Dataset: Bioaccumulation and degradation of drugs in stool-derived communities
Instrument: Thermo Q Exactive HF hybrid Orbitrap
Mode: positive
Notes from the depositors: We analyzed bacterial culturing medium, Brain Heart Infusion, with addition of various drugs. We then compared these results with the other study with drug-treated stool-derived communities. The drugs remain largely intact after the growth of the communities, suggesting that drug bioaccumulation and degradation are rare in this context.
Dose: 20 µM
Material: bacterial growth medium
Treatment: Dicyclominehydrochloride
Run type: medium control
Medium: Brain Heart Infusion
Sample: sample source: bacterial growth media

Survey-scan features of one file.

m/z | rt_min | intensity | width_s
172.956 | 0.77 | 3.8e5 | 7
169.076 | 0.77 | 4.5e6 | 3
227.154 | 0.77 | 3.8e6 | 6
98.512 | 0.77 | 3.2e6 | 16
158.081 | 0.77 | 2.6e6 | 5
110.065 | 0.77 | 1.1e6 | 3
261.145 | 0.77 | 8.2e5 | 8
358.057 | 0.77 | 7.5e5 | 5
376.059 | 0.77 | 4.2e5 | 3
537.536 | 0.77 | 4.2e5 | 26
345.079 | 0.77 | 4.1e5 | 2
305.900 | 0.77 | 3.4e5 | 9
473.116 | 0.77 | 3.4e5 | 6
136.076 | 0.77 | 3.3e5 | 11
205.170 | 0.78 | 4.4e6 | 5
138.995 | 0.78 | 2.8e6 | 15
176.092 | 0.78 | 2.3e6 | 3
186.981 | 0.78 | 1.5e6 | 17
328.916 | 0.78 | 1.4e6 | 10
97.969 | 0.78 | 1.2e6 | 15
180.102 | 0.78 | 1.1e6 | 3
200.996 | 0.78 | 9.9e5 | 14
287.889 | 0.78 | 9.3e5 | 8
224.012 | 0.78 | 8.8e5 | 7
198.113 | 0.78 | 7.8e5 | 10
359.266 | 0.78 | 6.3e5 | 5
335.032 | 0.78 | 5.5e5 | 4
269.113 | 0.78 | 4.9e5 | 4
171.113 | 0.78 | 4.9e5 | 6
280.181 | 0.78 | 4.8e5 | 5
111.056 | 0.78 | 4.6e5 | 5
227.995 | 0.78 | 4.3e5 | 2
122.060 | 0.78 | 4.2e5 | 5
226.012 | 0.78 | 3.9e5 | 8
283.165 | 0.78 | 3.6e5 | 5
252.134 | 0.78 | 3.5e5 | 6
237.196 | 0.78 | 3.3e5 | 4
130.086 | 0.78 | 2.2e6 | 5
257.150 | 0.78 | 2.0e6 | 6
180.990 | 0.78 | 2.0e6 | 14
159.969 | 0.78 | 1.9e6 | 15
317.030 | 0.78 | 9.9e5 | 5
336.190 | 0.78 | 9.5e5 | 5
211.126 | 0.78 | 9.4e5 | 7
235.108 | 0.78 | 7.4e5 | 5
95.061 | 0.78 | 6.4e5 | 8
194.104 | 0.78 | 6.4e5 | 4
212.092 | 0.78 | 6.2e5 | 8
89.507 | 0.78 | 6.1e5 | 13
455.287 | 0.78 | 4.6e5 | 2
197.092 | 0.79 | 1.8e6 | 3
113.964 | 0.79 | 1.8e6 | 24
168.113 | 0.79 | 1.4e6 | 4
441.271 | 0.79 | 9.8e5 | 8
255.134 | 0.79 | 9.0e5 | 7
238.108 | 0.79 | 8.4e5 | 7
234.134 | 0.79 | 7.2e5 | 3
319.140 | 0.79 | 4.0e5 | 4
110.020 | 0.80 | 4.8e6 | 24
80.021 | 0.80 | 2.1e6 | 5
437.117 | 0.80 | 1.6e6 | 4
321.070 | 0.80 | 1.3e6 | 4
280.043 | 0.80 | 1.0e6 | 4
493.266 | 0.80 | 9.3e5 | 5
210.113 | 0.80 | 8.3e5 | 6
327.155 | 0.80 | 7.1e5 | 4
425.973 | 0.80 | 6.3e5 | 5
396.213 | 0.80 | 5.0e5 | 5
123.097 | 0.80 | 4.6e5 | 3
178.086 | 0.80 | 3.4e5 | 5
110.065 | 0.81 | 2.5e6 | 2
279.134 | 0.81 | 5.7e5 | 10
236.053 | 0.81 | 4.1e5 | 4
112.076 | 0.81 | 3.7e5 | 5
268.129 | 0.81 | 3.7e5 | 7
271.165 | 0.81 | 1.3e6 | 7
214.142 | 0.81 | 1.2e6 | 6
423.104 | 0.81 | 1.1e6 | 3
267.132 | 0.81 | 6.4e5 | 5
282.243 | 0.81 | 5.2e5 | 6
345.222 | 0.81 | 4.8e5 | 8
536.105 | 0.81 | 4.1e5 | 2
106.050 | 0.81 | 3.5e5 | 6
152.143 | 0.81 | 3.2e5 | 6
245.150 | 0.82 | 1.7e6 | 6
328.177 | 0.82 | 7.7e5 | 3
187.108 | 0.82 | 7.4e5 | 5
294.054 | 0.82 | 5.2e5 | 6
464.128 | 0.82 | 4.6e5 | 2
200.085 | 0.82 | 4.2e5 | 4
175.119 | 0.82 | 3.7e5 | 5
274.274 | 0.82 | 3.6e5 | 6
249.006 | 0.82 | 3.5e5 | 2
60.045 | 0.83 | 2.7e6 | 31
266.165 | 0.83 | 1.3e6 | 6
277.140 | 0.83 | 1.1e6 | 7
113.035 | 0.83 | 9.7e5 | 4
340.059 | 0.83 | 9.4e5 | 6
129.066 | 0.83 | 8.9e5 | 4
192.077 | 0.83 | 6.9e5 | 6
143.082 | 0.83 | 5.9e5 | 6
167.090 | 0.83 | 3.5e5 | 11
299.033 | 0.83 | 1.6e6 | 6
132.066 | 0.83 | 3.4e5 | 3
192.069 | 0.84 | 1.4e6 | 5
480.155 | 0.84 | 9.6e5 | 4
153.102 | 0.84 | 5.2e5 | 6
179.079 | 0.84 | 4.5e5 | 3
252.084 | 0.84 | 4.5e5 | 4
366.200 | 0.84 | 3.9e5 | 7
515.287 | 0.84 | 3.3e5 | 5
344.218 | 0.85 | 2.6e6 | 9
197.111 | 0.85 | 2.5e6 | 6
115.087 | 0.85 | 1.8e6 | 5
328.059 | 0.85 | 1.3e6 | 6
398.022 | 0.85 | 1.2e6 | 6
326.043 | 0.85 | 1.1e6 | 4
466.140 | 0.85 | 1.1e6 | 5
255.171 | 0.85 | 8.6e5 | 4
130.159 | 0.85 | 7.2e5 | 7
305.113 | 0.85 | 5.2e5 | 9
288.192 | 0.85 | 4.0e5 | 6
477.244 | 0.85 | 1.6e6 | 4
285.017 | 0.85 | 1.6e6 | 4
116.144 | 0.85 | 1.5e6 | 13
266.090 | 0.85 | 1.1e6 | 5
509.181 | 0.85 | 9.5e5 | 4
280.038 | 0.85 | 9.3e5 | 3
337.140 | 0.85 | 5.7e5 | 4
172.097 | 0.86 | 1.6e6 | 9
252.150 | 0.86 | 1.4e6 | 6
268.166 | 0.86 | 1.4e6 | 6
152.071 | 0.86 | 1.1e6 | 7
209.128 | 0.86 | 7.9e5 | 5
103.131 | 0.86 | 7.2e5 | 24
186.095 | 0.86 | 6.9e5 | 5
239.103 | 0.86 | 4.0e5 | 4
99.056 | 0.87 | 3.5e6 | 5
245.094 | 0.87 | 1.3e6 | 6
74.523 | 0.87 | 9.2e5 | 6
141.102 | 0.87 | 8.4e5 | 6
74.525 | 0.87 | 6.2e5 | 6
139.087 | 0.87 | 6.0e5 | 6
141.066 | 0.87 | 3.3e5 | 11
324.094 | 0.87 | 3.2e5 | 3
360.019 | 0.87 | 3.2e5 | 4
136.062 | 0.87 | 4.2e6 | 6
481.139 | 0.87 | 6.2e5 | 4
170.081 | 0.88 | 1.9e6 | 7
455.262 | 0.88 | 9.4e5 | 4
233.103 | 0.88 | 9.1e5 | 5
274.119 | 0.88 | 5.9e5 | 6
183.095 | 0.89 | 3.0e6 | 6
323.080 | 0.89 | 2.0e6 | 6
118.065 | 0.89 | 1.8e6 | 29
257.165 | 0.89 | 1.7e6 | 7
470.261 | 0.89 | 1.7e6 | 4
524.181 | 0.89 | 1.0e6 | 4
177.139 | 0.89 | 9.7e5 | 8
539.240 | 0.89 | 8.0e5 | 3
113.108 | 0.89 | 6.5e5 | 8
491.259 | 0.89 | 6.5e5 | 6
223.181 | 0.89 | 6.4e5 | 8
284.101 | 0.89 | 6.0e5 | 6
369.086 | 0.89 | 5.8e5 | 5
469.278 | 0.89 | 5.7e5 | 5
139.963 | 0.89 | 5.3e5 | 12
179.045 | 0.89 | 4.2e5 | 4
589.334 | 0.89 | 3.8e5 | 5
467.287 | 0.89 | 3.7e5 | 8
323.127 | 0.89 | 3.6e5 | 7
171.077 | 0.89 | 3.5e5 | 6
270.181 | 0.89 | 3.3e5 | 11
306.184 | 0.89 | 3.3e5 | 8
152.131 | 0.89 | 3.2e5 | 6
243.149 | 0.89 | 4.3e6 | 7
114.055 | 0.89 | 3.4e6 | 4
61.040 | 0.89 | 3.2e6 | 3
127.050 | 0.89 | 6.5e5 | 6
183.077 | 0.89 | 4.4e5 | 4
221.092 | 0.89 | 3.2e5 | 6
249.144 | 0.90 | 4.3e5 | 7
375.067 | 0.90 | 4.0e5 | 4
379.106 | 0.91 | 6.8e5 | 5
539.180 | 0.91 | 5.9e5 | 3
131.082 | 0.91 | 2.0e6 | 6
144.138 | 0.91 | 4.1e5 | 11
310.147 | 0.91 | 3.2e5 | 2
338.080 | 0.92 | 2.7e6 | 5
238.134 | 0.92 | 1.7e6 | 7
538.196 | 0.92 | 5.5e5 | 5
265.118 | 0.92 | 5.2e5 | 10
266.052 | 0.92 | 4.7e5 | 4
487.259 | 0.92 | 4.4e5 | 7
153.064 | 0.92 | 3.4e5 | 3
160.965 | 0.92 | 3.3e5 | 3
385.245 | 0.92 | 3.2e5 | 7
282.120 | 0.93 | 2.4e6 | 5
210.114 | 0.93 | 1.6e6 | 5
215.070 | 0.93 | 1.2e6 | 4
